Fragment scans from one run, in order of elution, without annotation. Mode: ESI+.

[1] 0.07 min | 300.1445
{"ions": [[101.135, 553], [157.045, 1038], [176.137, 420], [194.237, 424], [198.133, 460], [211.944, 654], [213.239, 367], [226.144, 589], [240.115, 1533], [241.044, 440], [244.306, 1393], [256.258, 581], [276.892, 302], [282.145, 10000], [283.251, 6738], [293.962, 306]]}

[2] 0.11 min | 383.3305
{"ions": [[105.098, 556], [161.026, 511], [163.153, 930], [189.159, 759], [229.100, 1368], [231.152, 564], [239.189, 574], [245.277, 437], [247.256, 1126], [271.163, 984], [285.197, 1281], [293.013, 413], [298.073, 693], [299.147, 1166], [301.009, 2705], [309.279, 737], [311.195, 545], [313.379, 728], [322.981, 936], [324.373, 575], [325.106, 595], [325.999, 556], [327.136, 643], [343.673, 987], [355.395, 828], [365.297, 10000], [366.239, 1290], [374.871, 653]]}

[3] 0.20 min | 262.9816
{"ions": [[105.100, 870], [132.111, 10000], [155.126, 475], [165.194, 1084], [180.978, 538], [189.213, 443], [221.006, 343], [235.213, 341], [245.204, 5527]]}

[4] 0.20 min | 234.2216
{"ions": [[128.954, 2174], [234.222, 10000]]}

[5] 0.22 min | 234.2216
{"ions": [[57.085, 578], [83.078, 1282], [117.120, 2114], [124.913, 481], [128.979, 3237], [161.032, 1444], [177.071, 1642], [178.104, 1857], [193.096, 2432], [198.984, 1494], [216.210, 7544], [217.041, 10000]]}

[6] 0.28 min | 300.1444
{"ions": [[168.120, 544], [179.158, 357], [180.091, 382], [183.225, 453], [186.210, 1183], [197.146, 1635], [204.164, 353], [214.987, 1583], [218.078, 519], [230.168, 626], [237.015, 1656], [238.155, 333], [239.270, 549], [240.227, 1581], [241.306, 588], [263.195, 500], [282.302, 10000], [283.213, 8311]]}

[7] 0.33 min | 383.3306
{"ions": [[81.032, 490], [93.086, 699], [137.164, 886], [157.117, 955], [174.934, 583], [205.147, 682], [235.285, 640], [239.186, 636], [245.302, 639], [247.206, 1226], [257.311, 771], [275.185, 624], [281.208, 710], [285.144, 948], [298.044, 794], [298.965, 813], [301.195, 648], [306.010, 569], [314.962, 539], [321.018, 478], [323.036, 2460], [324.146, 775], [325.160, 1440], [339.182, 762], [347.251, 722], [364.240, 490], [365.291, 10000], [366.388, 717]]}

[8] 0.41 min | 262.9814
{"ions": [[105.057, 1432], [132.037, 10000], [137.155, 436], [148.896, 707], [161.091, 370], [165.172, 1255], [175.170, 553], [179.096, 396], [181.014, 587], [205.119, 1281], [217.235, 430], [225.001, 339], [227.259, 669], [235.254, 564], [245.204, 5415], [246.171, 735]]}

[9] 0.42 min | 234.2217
{"ions": [[128.954, 2312], [234.222, 10000]]}

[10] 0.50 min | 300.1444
{"ions": [[72.068, 1237], [116.083, 747], [153.167, 883], [158.167, 765], [159.088, 357], [169.200, 334], [186.166, 1250], [188.147, 413], [212.252, 1549], [215.892, 525], [218.910, 322], [228.016, 389], [240.032, 1299], [240.956, 1481], [242.962, 515], [244.197, 752], [247.154, 1288], [258.128, 873], [260.011, 1091], [264.150, 1429], [272.062, 2283], [282.159, 5586], [283.216, 10000]]}

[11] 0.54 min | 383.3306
{"ions": [[111.136, 642], [128.979, 739], [135.153, 441], [157.167, 1425], [215.196, 447], [229.197, 629], [240.268, 791], [253.249, 1010], [255.172, 565], [257.313, 773], [268.814, 1284], [271.220, 597], [278.997, 547], [285.173, 1032], [285.806, 504], [294.052, 823], [295.236, 796], [297.169, 925], [297.847, 623], [299.006, 464], [301.123, 876], [311.012, 575], [323.097, 5225], [323.970, 933], [325.347, 1774], [353.686, 601], [365.326, 10000], [366.259, 1920]]}

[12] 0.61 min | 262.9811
{"ions": [[97.028, 350], [105.026, 2751], [109.104, 424], [123.087, 457], [129.064, 336], [132.116, 10000], [133.022, 595], [141.155, 380], [163.182, 487], [179.035, 461], [180.944, 953], [193.194, 669], [203.002, 1231], [204.250, 623], [205.013, 1729], [217.170, 649], [234.987, 482], [244.085, 844], [245.156, 7368]]}

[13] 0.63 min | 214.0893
{"ions": [[71.101, 833], [81.071, 3411], [123.115, 1542], [138.073, 3438], [154.092, 2607], [155.165, 754], [156.890, 671], [170.176, 1143], [172.189, 6582], [182.112, 542], [196.166, 10000], [197.124, 4680]]}

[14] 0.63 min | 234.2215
{"ions": [[128.953, 2202], [234.222, 10000]]}

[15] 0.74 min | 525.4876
{"ions": [[195.210, 1079], [279.994, 1169], [320.323, 1128], [356.870, 1578], [369.152, 2445], [404.182, 1178], [410.285, 1146], [426.363, 1071], [434.864, 1534], [438.127, 2189], [439.904, 6528], [440.929, 2369], [443.099, 8916], [444.041, 2737], [445.507, 1199], [451.852, 2856], [464.851, 4097], [466.012, 3044], [467.429, 6787], [469.314, 2961], [472.813, 993], [481.051, 2151], [499.880, 1326], [502.849, 1202], [507.224, 10000], [508.305, 3154], [516.826, 2128], [517.686, 1159]]}

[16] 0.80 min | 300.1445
{"ions": [[108.116, 480], [114.118, 502], [168.003, 397], [170.130, 418], [195.006, 450], [197.929, 308], [213.168, 975], [218.994, 312], [240.057, 301], [241.996, 1444], [254.198, 466], [256.169, 611], [261.849, 1059], [265.034, 321], [282.250, 8521], [283.217, 10000]]}

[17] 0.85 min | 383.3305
{"ions": [[107.106, 529], [137.114, 452], [157.125, 834], [161.173, 969], [163.187, 2888], [173.168, 527], [177.211, 399], [197.067, 518], [205.149, 616], [211.231, 486], [213.146, 1952], [253.196, 781], [261.287, 663], [265.267, 559], [269.065, 598], [271.176, 435], [281.158, 1229], [285.208, 878], [291.222, 835], [298.903, 721], [301.092, 3115], [322.902, 2920], [325.106, 1221], [326.041, 400], [339.093, 526], [341.936, 742], [365.218, 10000], [366.159, 1788]]}

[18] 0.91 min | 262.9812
{"ions": [[105.088, 4065], [132.085, 10000], [137.086, 511], [151.110, 802], [159.080, 348], [165.033, 379], [175.192, 319], [180.980, 1087], [189.194, 313], [203.248, 997], [205.024, 766], [221.180, 632], [245.302, 5361]]}

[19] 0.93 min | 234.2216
{"ions": [[128.953, 2194], [164.143, 90], [234.222, 10000]]}

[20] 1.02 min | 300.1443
{"ions": [[80.910, 936], [134.091, 776], [140.043, 1068], [157.189, 1035], [172.202, 717], [181.228, 1081], [199.004, 837], [211.966, 323], [215.086, 842], [218.077, 844], [229.197, 1003], [230.192, 1203], [241.723, 1020], [243.167, 399], [254.183, 1439], [258.313, 801], [258.922, 503], [264.254, 2415], [265.268, 1891], [275.007, 585], [282.256, 9712], [283.225, 10000]]}

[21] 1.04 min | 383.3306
{"ions": [[105.001, 966], [111.102, 630], [132.134, 1182], [155.178, 643], [157.140, 1593], [163.148, 1157], [193.198, 654], [197.178, 693], [213.216, 949], [239.162, 2347], [241.141, 1108], [243.252, 620], [247.297, 3643], [253.173, 738], [270.996, 918], [285.189, 1975], [297.877, 904], [299.118, 1144], [301.097, 953], [322.900, 3018], [324.110, 801], [325.218, 1241], [327.137, 718], [341.265, 600], [347.167, 1152], [355.348, 1527], [365.305, 10000], [366.286, 2603]]}

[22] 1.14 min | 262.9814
{"ions": [[105.042, 2235], [132.076, 10000], [146.156, 431], [147.193, 441], [149.143, 321], [163.099, 369], [165.130, 881], [180.804, 411], [207.178, 491], [221.074, 628], [227.072, 393], [235.199, 573], [245.237, 3218], [246.259, 614], [246.925, 441]]}

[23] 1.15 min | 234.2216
{"ions": [[128.953, 2336], [234.222, 10000]]}

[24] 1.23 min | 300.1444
{"ions": [[102.105, 1186], [138.092, 500], [162.076, 1393], [168.008, 969], [197.093, 437], [198.950, 979], [202.204, 1274], [206.141, 701], [213.235, 2148], [214.940, 382], [217.184, 690], [226.021, 1063], [236.174, 1086], [240.083, 2710], [242.019, 1759], [243.281, 1227], [245.079, 1110], [258.110, 2517], [259.023, 693], [265.132, 1753], [280.163, 594], [281.178, 603], [282.222, 4929], [283.150, 10000]]}

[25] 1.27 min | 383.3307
{"ions": [[107.027, 845], [157.115, 835], [163.175, 1230], [171.106, 720], [175.204, 1016], [185.063, 696], [196.912, 1008], [229.284, 1230], [231.257, 837], [245.036, 687], [247.256, 2822], [253.110, 1674], [267.091, 760], [271.106, 832], [295.032, 876], [298.126, 1035], [299.017, 1141], [300.943, 1039], [309.072, 1459], [322.822, 3833], [325.032, 1831], [329.111, 1121], [338.958, 783], [347.173, 920], [365.257, 10000], [366.243, 2129], [369.053, 754], [383.329, 3135]]}

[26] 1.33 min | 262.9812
{"ions": [[104.981, 2891], [132.097, 10000], [161.160, 530], [165.196, 1360], [179.133, 492], [181.050, 501], [193.184, 447], [203.077, 508], [204.989, 1006], [217.190, 427], [220.188, 301], [221.167, 577], [241.161, 338], [244.208, 1049], [245.219, 4565]]}

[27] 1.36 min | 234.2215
{"ions": [[128.954, 2292], [234.222, 10000]]}

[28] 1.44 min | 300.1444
{"ions": [[142.175, 449], [156.916, 910], [164.950, 803], [184.959, 546], [195.130, 337], [214.943, 358], [216.276, 932], [237.011, 559], [240.187, 2455], [240.919, 864], [257.020, 418], [258.848, 428], [264.138, 470], [272.254, 667], [282.161, 3464], [283.248, 10000]]}

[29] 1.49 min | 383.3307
{"ions": [[137.166, 479], [165.176, 701], [170.944, 894], [211.085, 622], [213.194, 611], [225.079, 425], [239.279, 901], [247.176, 795], [255.309, 948], [257.224, 899], [271.169, 504], [275.335, 439], [284.853, 916], [288.069, 525], [296.029, 815], [298.058, 495], [300.164, 744], [301.148, 3101], [313.341, 1047], [323.096, 3411], [323.943, 609], [325.236, 3364], [326.112, 492], [339.138, 1930], [347.134, 1138], [349.325, 500], [365.401, 10000], [366.267, 3098]]}

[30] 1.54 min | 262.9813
{"ions": [[104.969, 1638], [129.070, 883], [132.116, 10000], [132.870, 322], [135.158, 472], [149.148, 329], [165.053, 662], [181.055, 847], [203.176, 652], [207.166, 385], [219.101, 346], [221.176, 308], [227.285, 392], [244.237, 441], [245.207, 3118]]}

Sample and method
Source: Homo sapiens
MS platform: LTQ Velos ETD
Study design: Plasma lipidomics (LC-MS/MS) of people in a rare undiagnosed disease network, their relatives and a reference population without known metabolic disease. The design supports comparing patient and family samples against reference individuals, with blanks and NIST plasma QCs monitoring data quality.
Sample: clinical group: undiagnosed disease network participant (proband or relative); material: blood plasma; method: LC-MS/MS lipidomics positive mode
Study: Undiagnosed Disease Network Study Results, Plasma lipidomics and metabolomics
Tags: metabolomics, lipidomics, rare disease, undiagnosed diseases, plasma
